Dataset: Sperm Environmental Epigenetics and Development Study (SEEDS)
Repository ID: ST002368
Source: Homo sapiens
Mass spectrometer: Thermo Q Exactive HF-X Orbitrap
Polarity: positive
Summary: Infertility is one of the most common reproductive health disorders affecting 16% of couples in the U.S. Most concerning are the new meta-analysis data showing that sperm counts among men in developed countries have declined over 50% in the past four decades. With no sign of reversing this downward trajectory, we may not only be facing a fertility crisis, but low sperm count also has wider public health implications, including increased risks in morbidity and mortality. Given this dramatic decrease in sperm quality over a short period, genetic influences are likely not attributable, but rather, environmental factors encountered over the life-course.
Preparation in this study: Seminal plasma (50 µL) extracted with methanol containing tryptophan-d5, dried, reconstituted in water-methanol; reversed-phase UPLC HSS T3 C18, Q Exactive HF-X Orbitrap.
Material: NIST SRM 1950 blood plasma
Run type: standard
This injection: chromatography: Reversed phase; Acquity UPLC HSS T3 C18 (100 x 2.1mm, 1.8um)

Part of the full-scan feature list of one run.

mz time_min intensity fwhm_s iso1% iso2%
181.0003 11.00 2.0e5 31 - -
163.9808 11.00 2.0e5 11 - -
156.0330 11.00 1.9e5 28 - -
128.9640 11.00 1.7e5 32 - -
121.0174 11.02 1.9e6 445 - -
163.0755 11.02 1.1e6 14 - -
251.0061 11.02 2.4e5 38 - -
136.0001 11.02 1.8e5 30 - -
138.9702 11.02 1.8e5 14 - -
279.1564 11.05 4.0e5 18 - -
152.0708 11.05 3.2e5 176 - -
308.9360 11.05 1.9e5 32 - -
153.0436 11.05 1.8e5 12 - -
179.1045 11.07 3.7e6 6 - -
157.1225 11.07 1.3e6 6 - -
414.2698 11.07 2.2e5 23 - -
133.0027 11.07 2.1e5 24 - -
75.0999 11.07 1.9e5 12 - -
84.9598 11.10 9.4e6 98 - -
163.1119 11.10 5.8e6 6 - -
194.0077 11.10 2.0e6 352 - -
227.9748 11.10 1.1e6 240 - -
107.0493 11.10 9.1e5 6 - -
155.0315 11.10 2.5e5 150 - -
119.0191 11.10 2.2e5 64 - -
174.1279 11.10 2.1e5 50 - -
199.0580 11.10 2.0e5 53 - -
189.0437 11.10 2.0e5 60 - -
191.0005 11.10 1.8e5 8 - -
261.1098 11.12 1.1e7 6 14 -
163.9876 11.12 1.0e7 8 4 -
177.0184 11.12 1.0e6 543 - -
197.1150 11.12 7.5e5 6 - -
185.1538 11.12 3.5e5 14 - -
196.0082 11.12 2.4e5 28 - -
182.9508 11.12 2.3e5 50 - -
178.0293 11.15 2.2e5 21 - -
184.9735 11.15 2.0e5 30 - -
237.1462 11.17 5.4e6 6 - -
223.0960 11.17 9.7e5 6 - -
137.0583 11.17 1.9e5 18 - -
245.0785 11.20 4.6e6 4 - -
181.0497 11.20 1.5e6 6 - -
169.1203 11.20 9.0e5 4 - -
117.9712 11.22 2.0e5 23 - -
209.1538 11.25 1.4e6 5 - -
249.1461 11.25 6.2e5 8 - -
177.0214 11.25 2.0e5 14 - -
143.0705 11.28 1.6e5 20 - -
213.1462 11.30 6.2e6 6 - -
239.1254 11.30 1.4e6 6 - -
169.1225 11.30 5.7e5 8 - -
181.1225 11.30 4.0e5 11 - -
136.1123 11.30 2.2e5 14 - -
146.1178 11.30 2.1e5 37 - -
146.0032 11.30 1.8e5 17 - -
221.1512 11.33 1.2e6 6 - -
145.0496 11.33 3.4e5 24 - -
156.0997 11.33 2.5e5 20 - -
367.2092 11.33 2.4e5 18 - -
160.9488 11.33 2.0e5 12 - -
137.0589 11.33 1.8e5 15 - -
176.1283 11.33 1.7e5 11 - -
149.0232 11.35 4.1e6 8 - -
177.0548 11.35 2.5e6 5 - -
163.0391 11.35 2.0e6 8 - -
181.0496 11.35 1.7e6 8 - -
223.0967 11.35 1.6e6 5 - -
149.0028 11.35 5.5e5 46 - -
119.0899 11.35 2.6e5 11 - -
94.0653 11.35 2.4e5 338 - -
161.0963 11.35 2.2e5 47 - -
173.9775 11.35 2.0e5 27 - -
153.0436 11.35 1.9e5 14 - -
217.1800 11.38 1.1e6 8 - -
91.9565 11.40 2.1e5 38 - -
190.0388 11.40 2.0e5 52 - -
163.9876 11.43 1.1e7 20 - -
149.9976 11.43 6.1e6 441 - -
263.1616 11.43 5.7e5 11 - -
223.9979 11.43 4.5e5 373 - -
198.0072 11.43 3.8e5 323 - -
145.0493 11.43 3.0e5 18 - -
233.1172 11.45 5.3e6 8 - -
205.1223 11.45 1.6e6 6 - -
141.0902 11.45 3.6e5 17 - -
167.1062 11.45 3.5e5 21 - -
389.2510 11.45 3.0e5 6 - -
281.1722 11.45 2.6e5 24 - -
124.0394 11.45 2.5e5 26 - -
156.0330 11.45 2.3e5 23 - -
92.0424 11.45 2.0e5 18 - -
481.9269 11.45 1.8e5 18 - -
357.2036 11.48 2.8e6 6 - -
158.0871 11.48 2.5e5 118 - -
143.0682 11.48 2.4e5 139 - -
255.1566 11.51 8.9e6 6 11 -
223.1305 11.51 5.2e6 6 - -
215.1643 11.51 3.4e6 6 - -
209.1149 11.51 1.3e6 18 - -
183.1381 11.51 9.8e5 8 - -
295.1515 11.51 5.0e5 9 - -
147.1170 11.51 4.4e5 17 - -
87.9716 11.51 1.9e5 9 - -
142.9495 11.53 1.8e5 18 - -
158.1534 11.56 7.1e5 14 - -
178.0293 11.56 2.3e5 24 - -
187.0943 11.56 2.2e5 20 - -
139.0834 11.56 2.1e5 19 - -
127.1231 11.58 2.5e5 35 - -
159.1575 11.61 7.3e6 5 - -
113.0598 11.61 1.3e6 6 - -
225.1465 11.61 4.6e5 21 - -
249.1461 11.61 3.6e5 17 - -
136.1123 11.61 2.2e5 11 - -
201.0238 11.61 1.9e5 24 - -
258.9882 11.61 1.9e5 38 - -
251.1253 11.63 1.1e6 6 - -
167.1063 11.63 2.7e5 26 - -
293.9347 11.63 2.1e5 24 - -
206.9911 11.63 1.7e5 12 - -
129.0304 11.66 6.8e6 284 - -
155.0297 11.66 5.2e6 518 - -
164.9806 11.66 1.2e6 350 - -
118.9903 11.66 3.9e5 542 - -
391.2844 11.66 2.9e5 512 - -
130.9652 11.66 2.1e5 17 - -
73.0649 11.68 7.4e6 23 - -
196.0083 11.68 2.1e5 23 - -
158.0126 11.68 2.0e5 46 - -
163.9876 11.71 1.1e7 19 3 -
210.0186 11.71 3.1e5 277 - -
145.0493 11.71 2.8e5 33 - -
128.1072 11.71 2.2e5 86 - -
119.9870 11.73 7.8e5 423 - -
294.9199 11.73 3.7e5 324 - -
350.9830 11.73 3.1e5 116 - -
195.9978 11.73 2.7e5 255 - -
295.9277 11.73 2.3e5 14 - -
223.0965 11.76 1.1e7 6 - -
179.1068 11.76 4.4e6 5 - -
241.1410 11.76 1.4e6 8 - -
139.0773 11.76 2.9e5 9 - -
151.0736 11.76 2.4e5 26 - -
156.0997 11.76 1.9e5 16 - -
247.1305 11.78 1.9e6 5 - -
277.1411 11.78 1.2e6 5 - -
193.0119 11.78 2.2e5 29 - -
267.1567 11.81 3.7e6 6 - -
235.1305 11.81 1.8e6 6 - -
227.1643 11.81 1.5e6 6 - -
195.1382 11.81 6.1e5 12 - -
248.0342 11.84 4.1e5 250 - -
148.0971 11.84 2.8e5 99 - -
172.1697 11.86 2.1e6 4 - -
237.1461 11.86 2.1e6 17 - -
211.1306 11.86 1.7e6 6 - -
223.1669 11.86 9.2e5 4 - -
229.1800 11.86 8.1e5 7 - -
251.0424 11.86 2.2e5 30 - -
190.0388 11.86 2.1e5 6 - -
139.0369 11.86 2.0e5 56 - -
243.1956 11.89 7.9e6 6 - -
95.0856 11.89 6.6e6 6 - -
175.1483 11.89 5.3e6 6 - -
193.1589 11.89 5.1e6 6 - -
109.1013 11.89 5.0e6 6 - -
312.1482 11.89 4.2e6 6 - -
211.1693 11.89 4.1e6 6 - -
268.1883 11.89 3.0e6 6 - -
81.0700 11.89 1.5e6 9 - -
91.0543 11.89 1.3e6 9 - -
123.1170 11.89 1.3e6 26 - -
165.1639 11.89 1.2e6 6 - -
183.1745 11.89 1.2e6 6 - -
133.1014 11.89 7.1e5 7 - -
93.0700 11.89 5.8e5 7 - -
94.0414 11.89 5.2e5 17 - -
151.1119 11.89 3.1e5 10 - -
124.0394 11.89 2.5e5 27 - -
142.9495 11.89 2.4e5 33 - -
206.9912 11.91 2.2e5 17 - -
149.0029 11.93 4.3e5 38 - -
164.9893 11.93 3.9e5 81 - -
132.9584 11.96 1.1e7 37 - -
301.0753 11.96 2.6e6 5 - -
100.0839 11.96 9.7e5 566 - -
209.1149 11.96 9.6e5 10 - -
174.1280 11.96 2.8e5 23 - -
199.0579 11.96 2.3e5 14 - -
201.0238 11.96 2.1e5 10 - -
177.0213 11.98 2.0e5 7 - -
116.9838 12.01 8.6e5 15 - -
253.1401 12.01 7.8e5 9 - -
157.1225 12.03 3.3e6 6 - -
247.1304 12.03 1.4e6 6 - -
342.2640 12.03 1.1e6 9 - -
198.1854 12.03 6.2e5 5 - -
117.9894 12.06 1.2e6 609 - -
293.9346 12.06 2.0e5 14 - -
